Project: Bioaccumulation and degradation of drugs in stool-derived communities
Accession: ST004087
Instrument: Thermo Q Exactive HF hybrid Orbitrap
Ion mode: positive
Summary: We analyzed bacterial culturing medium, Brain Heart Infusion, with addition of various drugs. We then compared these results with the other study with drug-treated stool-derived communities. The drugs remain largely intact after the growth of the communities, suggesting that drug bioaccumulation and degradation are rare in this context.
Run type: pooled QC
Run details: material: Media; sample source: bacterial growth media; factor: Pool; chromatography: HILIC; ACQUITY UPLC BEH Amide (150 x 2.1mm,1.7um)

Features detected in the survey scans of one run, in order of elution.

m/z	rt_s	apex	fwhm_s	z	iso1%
409.9209	138	3.6e6	2	-	-
206.8859	138	3.4e6	2	-	-
282.0486	138	3.3e6	3	-	-
124.9227	138	2.8e6	2	-	-
528.9945	138	2.8e6	2	-	-
252.0456	138	2.0e6	3	-	-
404.1348	138	1.7e6	4	-	-
437.2160	138	1.5e6	3	-	-
327.9575	138	1.2e6	2	-	-
117.1023	138	1.2e6	2	-	-
201.0888	138	1.2e6	3	-	-
254.0871	138	1.1e6	2	-	-
292.8454	138	1.0e6	3	-	-
211.1441	138	5.7e5	6	-	-
290.8473	139	4.6e6	3	-	-
131.1180	139	4.5e6	2	-	-
411.0483	139	2.8e6	2	-	-
433.2446	139	2.6e6	3	-	-
399.2602	139	2.3e6	4	-	-
100.0760	139	2.2e6	2	-	-
302.1498	139	1.8e6	3	-	-
471.2006	139	1.4e6	3	-	-
293.9732	139	1.2e6	2	-	-
112.0508	139	1.0e6	2	-	-
394.2083	139	8.5e5	2	-	-
602.3655	139	8.0e5	3	-	-
488.0964	139	7.1e5	2	-	-
377.0644	139	3.9e6	2	-	-
131.6770	139	1.6e6	2	-	-
465.1750	139	1.4e6	2	-	-
459.8979	139	1.1e6	2	-	-
331.1166	139	1.1e6	4	-	-
75.0322	139	6.2e5	3	-	-
489.2701	139	3.7e5	4	-	-
375.9365	139	4.1e6	2	-	-
173.1286	139	2.4e6	2	-	-
524.3079	139	1.8e6	4	1	27
427.2188	139	1.8e6	3	-	-
461.0255	139	1.3e6	2	-	-
558.3127	139	1.0e6	2	-	-
377.9346	139	9.1e5	2	-	-
554.3376	139	6.1e5	6	-	-
442.2661	139	4.9e5	4	-	-
265.1118	140	4.0e6	3	-	-
132.5283	140	1.6e6	2	-	-
345.1845	140	1.4e6	3	-	-
403.1490	140	9.7e5	2	-	-
209.1285	140	2.9e6	2	-	-
195.1605	140	2.1e6	3	-	-
242.1612	140	1.7e6	4	-	-
227.1522	140	1.6e6	2	-	-
305.0664	140	1.6e6	3	-	-
431.2322	140	1.6e6	2	-	-
391.2078	140	9.4e5	4	-	-
469.1884	140	8.7e5	4	-	-
264.1111	140	8.3e5	2	-	-
294.2277	140	7.3e5	3	-	-
728.4068	140	5.0e5	3	-	-
300.0416	141	2.3e6	2	-	-
548.3066	141	9.9e5	3	-	-
334.1793	141	6.8e5	2	-	-
70.0656	141	4.1e5	3	-	-
295.1653	141	2.8e6	3	-	-
196.0969	141	1.9e6	2	-	-
618.2591	141	1.7e6	2	-	-
607.3814	141	7.9e5	2	-	-
203.2232	141	4.8e6	3	-	-
330.1662	141	4.4e6	4	-	-
69.0704	141	2.9e6	1	-	-
312.2030	141	1.7e6	2	-	-
631.3452	141	1.4e6	2	-	-
360.1919	141	1.2e6	2	-	-
711.3602	141	1.2e6	2	2	89
370.1739	141	1.1e6	3	-	-
230.1520	141	1.0e6	2	-	-
384.1893	141	9.5e5	2	-	-
366.2019	141	7.8e5	3	-	-
158.1177	141	7.5e5	2	-	-
104.1073	141	6.1e5	2	-	-
333.1217	141	5.9e5	2	-	-
164.1363	141	5.9e5	2	-	-
340.1634	142	5.4e6	2	1	13
132.1287	142	4.6e6	2	-	-
132.0728	142	3.9e6	2	-	-
326.1478	142	3.2e6	3	-	-
368.1219	142	1.9e6	2	-	-
550.7927	142	1.8e6	2	2	48
588.3505	142	1.8e6	2	-	-
233.0437	142	1.4e6	2	-	-
239.1139	142	1.2e6	2	-	-
359.2291	142	9.3e5	2	-	-
765.4869	142	8.9e5	2	-	-
213.1234	142	8.6e5	2	-	-
397.1848	142	7.5e5	2	-	-
88.1125	142	7.3e5	3	-	-
445.2117	142	6.2e5	2	-	-
150.0584	142	4.2e5	2	-	-
132.1112	142	3.8e6	2	-	-
360.1321	142	3.6e6	2	-	-
144.1019	142	3.5e6	2	-	-
182.0812	142	3.1e6	2	-	-
212.1394	142	2.6e6	2	-	-
461.2606	142	2.2e6	3	-	-
356.1582	142	1.6e6	2	-	-
160.0969	142	1.6e6	2	-	-
270.1562	142	1.5e6	3	-	-
479.2976	142	1.1e6	2	-	-
379.2078	142	8.0e5	2	-	-
429.2708	142	7.4e5	2	-	-
169.0972	142	6.9e5	2	-	-
373.2449	142	6.7e5	2	-	-
115.0754	142	6.1e5	2	-	-
441.2112	142	4.9e5	2	-	-
425.2760	142	4.4e5	2	-	-
838.4448	143	4.6e6	2	1	32
313.1276	143	4.4e6	2	-	-
320.1639	143	3.2e6	2	-	-
318.2022	143	2.6e6	4	-	-
346.2341	143	2.0e6	3	-	-
358.1197	143	1.7e6	2	-	-
751.3652	143	9.3e5	2	-	-
689.4345	143	8.5e5	2	-	-
80.0499	143	8.1e5	2	-	-
329.1821	143	4.3e6	2	-	-
553.2988	143	4.1e6	2	-	-
326.2075	143	3.3e6	4	-	-
275.1714	143	3.2e6	2	-	-
617.3294	143	2.1e6	2	-	-
104.0708	143	1.8e6	4	-	-
821.4400	143	1.8e6	3	-	-
221.0920	143	1.2e6	1	-	-
281.0647	143	1.4e6	2	-	-
547.2971	143	1.1e6	4	-	-
117.7278	144	3.9e6	2	-	-
443.2861	144	3.2e6	2	-	-
257.1475	144	3.2e6	2	-	-
462.3035	144	5.3e6	2	-	-
236.1623	144	2.8e6	2	-	-
140.0682	144	2.0e6	3	-	-
302.5210	144	9.6e5	3	-	-
527.3187	144	1.4e6	3	-	-
693.4295	145	5.2e6	3	1	42
292.1657	145	4.7e6	2	-	-
62.0606	145	4.0e6	2	-	-
70.0656	145	2.4e6	2	-	-
97.0764	145	1.9e6	2	-	-
405.2701	145	1.4e6	2	-	-
635.3398	145	4.0e6	3	1	35
600.2466	145	2.8e6	2	-	-
673.2959	145	2.6e6	2	-	-
300.1917	145	1.8e6	3	-	-
64.0381	145	1.1e6	2	-	-
419.7265	145	1.0e6	1	-	-
208.1809	146	4.2e6	2	-	-
805.3902	146	2.0e6	2	-	-
284.1970	146	2.0e6	2	-	-
510.3285	146	1.4e6	2	-	-
243.1091	146	1.3e6	2	-	-
366.2025	146	1.0e6	2	-	-
385.2447	146	5.2e6	3	1	19
151.0579	146	3.4e6	2	-	-
747.3381	146	2.8e6	2	1	38
224.1394	146	2.3e6	2	-	-
553.3348	146	1.8e6	4	-	-
518.2646	146	1.5e6	2	-	-
100.0760	146	1.4e6	2	-	-
61.0113	146	1.2e6	2	-	-
814.4564	146	1.1e6	2	-	-
145.0972	146	1.0e6	2	-	-
151.0557	146	9.5e5	2	-	-
399.2606	146	8.0e5	2	-	-
610.3563	146	7.8e5	2	-	-
166.0533	146	7.7e5	2	-	-
60.0449	146	7.1e5	4	-	-
736.4290	146	7.0e5	2	-	-
150.5748	146	6.3e5	2	-	-
473.2974	146	5.3e5	2	-	-
149.5447	146	4.9e5	2	-	-
330.2137	146	3.8e5	3	-	-
102.0553	147	4.8e6	2	-	-
279.1341	147	4.8e6	4	1	16
276.1343	147	2.6e6	2	-	-
242.1135	147	2.1e6	2	-	-
417.2136	147	2.0e6	3	-	-
146.0812	147	2.0e6	2	-	-
141.0819	147	1.5e6	2	-	-
554.3334	147	1.3e6	2	-	-
450.2450	147	1.1e6	2	-	-
357.1770	147	8.4e5	4	-	-
238.1548	147	7.7e5	2	-	-
314.2075	147	6.6e5	2	-	-
134.0313	147	6.0e5	2	-	-
172.1081	147	5.4e5	1	-	-
368.2296	147	3.7e5	3	-	-
195.1607	147	4.2e6	2	1	12
796.3647	147	1.7e6	2	1	60
221.0921	147	1.6e6	3	-	-
306.1473	147	1.5e6	2	-	-
126.1028	147	1.2e6	2	-	-
157.1023	147	8.9e5	2	-	-
112.1033	147	8.7e5	2	-	-
391.2087	147	7.2e5	2	-	-
241.1548	147	7.1e5	2	-	-
382.2451	147	7.1e5	2	-	-
217.1184	147	6.7e5	3	-	-
415.2554	147	6.7e5	4	-	-
795.4244	147	5.9e5	2	-	-
364.1882	147	5.7e5	2	-	-
185.0923	147	4.5e5	2	-	-
619.2909	147	5.3e6	3	1	28
267.1341	147	4.7e6	2	1	18
357.2133	147	1.3e6	3	-	-
155.0815	147	1.3e6	2	-	-
429.2709	147	1.1e6	4	-	-
359.2291	147	8.5e5	3	-	-
201.1236	147	5.9e5	2	-	-
769.4822	147	5.4e5	2	-	-
375.2128	147	4.8e5	2	-	-
272.1969	147	4.3e5	1	-	-
182.9852	147	3.8e5	3	-	-
281.1497	148	4.8e6	2	1	13
72.4882	148	2.8e6	2	-	-
270.1562	148	1.8e6	5	-	-
652.9045	148	1.6e6	2	-	-
274.1762	148	1.5e6	2	-	-
72.4895	148	1.5e6	2	-	-
163.0980	148	1.2e6	2	-	-
72.5997	148	8.0e5	2	-	-
163.1023	148	7.7e5	2	-	-
326.7054	148	7.5e5	2	-	-
377.1919	148	5.3e5	2	-	-
866.5372	148	5.1e5	2	-	-
84.2664	148	5.0e5	2	-	-
288.6790	148	5.0e5	3	-	-
72.6010	148	4.9e5	2	-	-
350.1724	148	4.9e5	2	-	-
525.3034	148	4.8e5	2	-	-
440.2506	148	4.8e5	2	-	-
130.0501	148	4.5e5	2	-	-
295.1767	148	4.3e5	2	-	-
163.3489	148	4.0e5	2	-	-
378.2025	148	3.7e6	3	-	-
411.2603	148	3.6e6	3	1	23
286.1762	148	3.3e6	3	1	14
330.2025	148	2.3e6	2	1	18
472.2768	148	2.0e6	2	1	24
86.0605	148	1.6e6	3	-	-
449.2398	148	1.5e6	3	-	-
470.2978	148	1.2e6	4	1	24
289.1395	148	1.1e6	2	-	-
367.1501	148	1.1e6	2	-	-
365.1923	148	1.1e6	3	-	-
698.4081	148	1.0e6	3	1	36
103.0869	148	9.5e5	3	-	-
84.0812	148	9.1e5	5	-	-
158.0813	148	7.8e5	3	-	-
263.1716	148	7.0e5	2	-	-
447.2271	148	6.7e5	4	-	-
218.1024	148	6.4e5	3	-	-
797.4851	148	5.7e5	2	-	-
198.1239	148	5.5e5	2	-	-
282.2178	148	5.3e5	3	-	-
254.1137	148	5.2e5	2	-	-
229.1184	148	4.9e5	2	-	-
147.0896	148	4.8e5	2	-	-
723.4401	148	4.7e5	2	-	-
125.0711	148	4.2e5	4	-	-
123.0555	148	3.9e5	3	-	-
257.1497	148	3.9e5	3	-	-
659.3403	149	4.2e6	3	1	34
130.0865	149	3.2e6	2	-	-
780.3907	149	3.2e6	2	1	41
181.0972	149	2.7e6	3	-	-
546.2926	149	1.8e6	3	1	37
187.1078	149	1.6e6	3	-	-
245.1499	149	1.5e6	2	-	-
373.2447	149	1.3e6	4	-	-
141.0660	149	1.3e6	2	-	-
245.1246	149	1.3e6	2	-	-
262.1188	149	1.2e6	3	-	-
620.2731	149	9.0e5	2	-	-
74.9307	149	6.5e5	1	-	-
176.0918	149	6.3e5	3	-	-
118.5973	149	5.5e5	3	-	-
446.2612	149	5.5e5	3	-	-
385.2083	149	4.5e5	2	-	-
397.2449	149	4.2e5	3	-	-
484.2410	149	4.1e5	2	-	-
226.1187	149	4.0e5	2	-	-
686.3991	149	3.2e6	2	1	31
696.3672	149	3.0e6	1	-	-
245.1609	149	2.3e6	2	-	-
681.3223	149	1.5e6	4	-	-
328.1394	149	1.2e6	4	-	-
310.1743	149	1.0e6	2	-	-
122.0636	149	9.8e5	2	-	-
354.2003	149	8.7e5	2	-	-
183.1129	149	8.1e5	2	-	-
156.0769	149	6.9e5	2	-	-
224.1759	149	6.5e5	2	-	-
568.2740	149	6.5e5	2	-	-
105.0372	149	5.6e5	2	-	-
225.1211	149	3.5e6	2	1	10
551.3000	149	2.0e6	2	2	66
243.1341	149	1.9e6	3	-	-
573.2820	149	1.3e6	2	2	50
222.1214	149	1.3e6	2	-	-
89.0714	149	1.0e6	2	-	-
181.0584	149	9.9e5	1	-	-
562.2907	149	9.9e5	2	2	49
134.1128	149	8.1e5	2	-	-
588.3027	149	4.6e5	2	-	-
137.0687	149	4.0e5	1	-	-
247.1031	150	1.6e6	4	-	-
607.2755	150	1.4e6	2	2	52
525.2673	150	1.3e6	4	1	27
315.0905	150	1.0e6	4	-	-
245.0898	150	7.6e5	2	-	-
201.0871	150	6.6e5	2	-	-
165.0136	150	5.6e5	5	-	-
124.0871	150	1.3e6	6	-	-
770.8510	150	7.8e5	3	-	-
641.2697	150	7.3e5	2	2	89
259.1032	150	7.1e5	3	-	-
383.0781	150	6.3e5	3	-	-
838.8383	150	5.9e5	3	-	-
675.2625	150	4.8e5	2	2	68
798.3510	150	4.7e5	2	-	-
327.0906	150	4.1e5	3	-	-
245.0510	151	3.0e6	2	1	9
313.0384	151	1.9e6	2	-	-
381.0261	151	1.4e6	2	-	-
547.2490	151	1.3e6	2	1	25
702.8639	151	1.0e6	3	-	-
350.1214	151	7.6e5	3	-	-
267.0718	151	6.9e5	3	-	-
449.0135	151	5.8e5	2	-	-
569.2312	151	5.5e5	3	-	-
703.3040	151	5.2e5	4	1	35
497.9951	151	5.2e5	2	-	-
105.0426	151	4.1e5	5	-	-
434.0002	151	4.3e6	2	1	9
498.9016	151	4.3e6	3	1	8
362.0201	151	3.4e6	2	1	14
87.0443	151	3.0e6	2	-	-
86.0604	151	2.6e6	1	-	-
185.1149	151	2.4e6	4	1	9
294.0327	151	2.2e6	2	1	15
236.0717	151	1.6e6	4	-	-
569.9750	151	1.5e6	2	1	19
634.8764	151	1.4e6	3	-	-
176.0660	151	1.2e6	3	-	-
430.0077	151	1.0e6	2	-	-
165.0547	151	1.0e6	2	-	-
637.9626	151	1.0e6	2	-	-
91.9804	151	7.7e5	2	-	-
437.0862	151	7.2e5	2	-	-
215.1270	151	7.2e5	3	-	-
505.0738	151	6.0e5	2	-	-
369.0988	151	5.9e5	2	-	-
565.9819	151	4.6e5	2	-	-
523.2115	151	4.4e5	2	-	-
773.9364	151	3.8e5	3	-	-
501.9877	151	2.9e6	2	1	13
566.8890	151	2.4e6	3	1	11
136.0758	151	1.1e6	3	-	-
119.0835	151	9.9e5	2	-	-
170.1005	151	8.6e5	3	-	-
301.1106	151	8.2e5	2	-	-
705.9498	151	7.5e5	2	-	-
80.1315	151	7.4e5	3	-	-
206.0401	151	6.7e5	2	-	-
132.0034	151	6.7e5	2	-	-
218.1517	151	5.9e5	4	-	-
573.0610	151	5.1e5	2	-	-
641.0484	151	4.3e5	2	-	-
90.9933	151	4.3e5	2	-	-
146.1176	152	4.3e6	3	1	10
126.1367	152	3.3e6	3	-	-
437.0498	152	5.9e5	2	-	-
274.0274	152	4.4e5	2	-	-
70.0656	152	4.8e6	2	-	-
79.0217	152	4.6e6	2	-	-
301.0749	152	2.5e6	2	-	-
369.0623	152	1.4e6	2	-	-
313.0747	152	1.0e6	2	-	-
376.1870	152	9.9e5	5	-	-
345.1012	152	9.4e5	2	-	-
381.0623	152	6.4e5	2	-	-
581.9387	152	5.5e5	2	-	-
589.1474	152	5.0e5	2	-	-
513.2324	152	4.8e5	3	-	-
449.0500	152	4.5e5	2	-	-
331.0854	152	4.3e5	2	-	-
351.9970	152	3.9e5	2	-	-
413.0885	152	3.9e5	3	-	-
228.0220	153	3.0e6	2	-	-
377.9762	153	2.6e6	2	-	-
296.0095	153	2.3e6	2	-	-
433.2424	153	2.1e6	5	1	20
